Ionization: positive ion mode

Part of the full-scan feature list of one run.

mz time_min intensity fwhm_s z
520.456 16.95 1.2e2 4 -
644.508 16.95 8.7e1 4 -
502.412 16.95 8.0e1 9 -
596.485 16.95 7.9e1 5 -
369.311 16.95 7.3e1 21 -
613.184 16.95 6.8e1 5 -
355.296 16.95 5.5e1 4 -
505.433 16.96 1.4e2 8 -
583.486 16.96 1.3e2 5 -
510.481 16.96 1.2e2 4 -
452.396 16.96 1.2e2 5 -
530.435 16.96 1.1e2 3 -
406.327 16.96 5.8e1 13 -
921.711 16.96 4.8e1 5 -
585.481 16.97 1.4e2 17 -
560.503 16.97 1.4e2 4 -
500.407 16.97 7.1e1 5 -
663.458 16.97 6.7e1 5 -
716.556 16.97 6.6e1 4 -
742.584 16.97 5.6e1 7 -
519.137 16.97 5.5e1 4 -
533.467 16.98 1.5e2 9 -
453.403 16.98 1.2e2 3 -
581.486 16.98 9.6e1 4 -
550.174 16.98 9.5e1 5 -
539.528 16.98 8.3e1 5 -
383.327 16.98 6.4e1 4 -
458.358 16.98 5.7e1 9 -
557.091 16.98 4.8e1 4 -
481.438 16.99 1.0e2 4 -
747.570 16.99 6.7e1 17 -
832.238 16.99 6.3e1 14 1
498.490 16.99 5.9e1 5 -
313.230 16.99 5.6e1 6 -
702.678 16.99 5.5e1 9 -
716.685 16.99 4.2e1 4 -
541.550 16.99 3.8e1 8 -
569.469 17.00 1.5e2 12 -
555.450 17.00 1.2e2 3 -
789.470 17.00 9.9e1 3 -
516.424 17.00 9.3e1 10 -
413.275 17.00 7.4e1 6 -
427.382 17.00 6.6e1 9 -
541.132 17.00 4.9e1 4 -
483.381 17.01 1.3e2 4 -
727.582 17.01 6.3e1 3 -
755.607 17.01 4.1e1 4 -
834.240 17.01 4.5e1 4 -
639.652 17.01 4.1e1 4 -
478.413 17.02 1.2e2 12 -
699.581 17.02 1.1e2 3 -
685.576 17.02 8.3e1 6 -
660.493 17.02 6.6e1 7 -
413.375 17.02 4.3e1 4 -
619.556 17.03 1.4e2 3 -
582.591 17.03 1.4e2 9 1
650.637 17.03 1.2e2 7 -
713.597 17.03 7.2e1 3 -
724.612 17.03 7.0e1 5 -
704.535 17.03 6.6e1 7 -
383.321 17.03 5.5e1 13 -
416.309 17.03 4.8e1 6 -
553.445 17.04 1.5e2 5 -
512.411 17.04 1.3e2 4 -
567.451 17.04 1.1e2 4 -
511.484 17.04 9.7e1 2 -
745.579 17.04 7.4e1 11 -
523.389 17.04 7.4e1 5 -
250.174 17.04 7.4e1 3 -
569.572 17.04 7.3e1 10 -
470.443 17.04 6.8e1 6 -
484.483 17.04 4.6e1 3 -
732.711 17.04 4.4e1 5 -
508.463 17.05 1.5e2 26 -
622.612 17.05 1.5e2 3 -
632.595 17.05 1.3e2 10 -
452.391 17.05 1.3e2 5 -
610.510 17.05 1.3e2 2 -
226.178 17.05 1.1e2 3 -
582.474 17.05 9.9e1 4 -
630.592 17.05 9.8e1 7 -
717.556 17.05 5.9e1 6 -
718.702 17.05 5.8e1 5 -
832.654 17.05 4.9e1 6 -
922.724 17.05 4.0e1 4 -
509.466 17.06 1.4e2 14 -
406.321 17.06 1.3e2 3 -
384.342 17.06 9.1e1 6 -
427.303 17.06 5.9e1 5 -
673.632 17.06 5.7e1 5 -
925.727 17.06 5.1e1 4 -
648.625 17.06 1.5e2 11 -
322.309 17.06 1.5e2 3 -
596.494 17.06 1.4e2 11 -
518.436 17.06 1.4e2 6 -
641.529 17.06 1.4e2 8 -
588.531 17.06 1.3e2 6 -
464.400 17.06 1.3e2 8 -
431.333 17.06 1.3e2 5 -
490.413 17.06 1.1e2 15 -
669.559 17.06 1.1e2 12 -
512.509 17.06 1.1e2 24 -
746.568 17.06 1.0e2 11 -
667.539 17.06 9.6e1 8 -
516.426 17.06 9.5e1 3 -
526.524 17.06 9.3e1 4 -
663.480 17.06 8.8e1 5 -
193.155 17.06 8.8e1 3 -
554.438 17.06 8.7e1 3 -
352.310 17.06 7.9e1 4 -
175.145 17.06 7.5e1 3 -
211.166 17.06 6.7e1 3 -
706.694 17.06 6.0e1 6 -
640.540 17.07 1.5e2 9 -
650.648 17.07 1.3e2 12 -
616.462 17.07 1.3e2 9 -
684.586 17.07 1.2e2 6 -
657.549 17.07 1.2e2 8 -
422.353 17.07 8.7e1 6 -
709.595 17.07 8.2e1 3 -
472.374 17.07 6.7e1 6 -
389.281 17.07 5.7e1 5 -
770.632 17.07 5.5e1 11 -
736.616 17.07 5.2e1 7 -
368.306 17.07 5.2e1 5 -
556.576 17.07 5.0e1 6 -
598.513 17.08 1.5e2 6 -
554.549 17.08 1.4e2 43 -
629.521 17.08 1.4e2 28 -
433.343 17.08 1.3e2 23 -
471.362 17.08 1.2e2 12 -
579.466 17.08 1.1e2 6 -
658.611 17.08 1.0e2 10 -
486.390 17.08 1.0e2 2 -
744.573 17.08 9.8e1 12 -
436.369 17.08 9.4e1 23 -
488.387 17.08 9.4e1 2 -
102.086 17.08 8.9e1 4 -
511.389 17.08 7.4e1 3 -
729.587 17.08 7.3e1 11 -
518.444 17.09 1.5e2 17 -
631.541 17.09 1.5e2 5 -
499.395 17.09 1.5e2 27 -
540.531 17.09 1.3e2 11 -
674.634 17.09 1.3e2 7 -
595.482 17.09 1.3e2 9 -
544.458 17.09 1.2e2 9 -
453.404 17.09 1.2e2 4 -
450.386 17.09 1.2e2 62 -
462.382 17.09 1.1e2 11 -
662.642 17.09 1.1e2 3 -
421.344 17.09 9.2e1 20 -
788.608 17.09 7.9e1 17 -
392.294 17.09 7.7e1 4 -
498.488 17.09 7.3e1 4 -
920.710 17.09 7.1e1 16 -
613.508 17.10 1.5e2 4 -
476.400 17.10 1.4e2 23 -
633.565 17.10 1.4e2 4 -
492.427 17.10 1.3e2 19 -
568.464 17.10 1.3e2 5 -
698.601 17.10 1.2e2 4 -
502.411 17.10 1.1e2 7 -
712.606 17.10 9.6e1 13 -
692.680 17.10 8.4e1 6 -
458.352 17.10 6.4e1 5 -
627.517 17.11 1.5e2 20 -
599.499 17.11 1.4e2 19 -
530.435 17.11 1.1e2 10 -
673.547 17.11 9.8e1 4 -
711.589 17.11 8.4e1 7 -
695.574 17.11 8.2e1 8 -
434.361 17.11 6.1e1 12 -
597.604 17.11 5.7e1 4 -
833.233 17.11 5.6e1 5 -
670.569 17.11 1.5e2 27 -
379.298 17.11 1.5e2 12 -
512.409 17.11 1.5e2 5 -
577.522 17.11 1.5e2 9 -
510.482 17.11 1.3e2 3 -
452.399 17.11 1.3e2 3 -
610.176 17.11 1.3e2 9 -
567.552 17.11 1.0e2 4 -
710.612 17.11 9.8e1 4 -
448.367 17.11 9.2e1 13 -
533.364 17.11 8.9e1 7 -
726.620 17.11 8.2e1 6 -
704.694 17.11 6.4e1 4 -
569.581 17.11 6.1e1 6 -
393.311 17.12 1.5e2 30 -
642.552 17.12 1.4e2 2 -
403.296 17.12 1.2e2 34 -
411.354 17.12 9.6e1 32 -
408.348 17.12 9.2e1 15 -
460.360 17.12 8.3e1 26 -
426.382 17.12 7.6e1 10 -
753.617 17.12 6.4e1 4 -
439.386 17.13 1.4e2 54 -
415.295 17.13 1.2e2 52 -
624.624 17.13 1.2e2 3 -
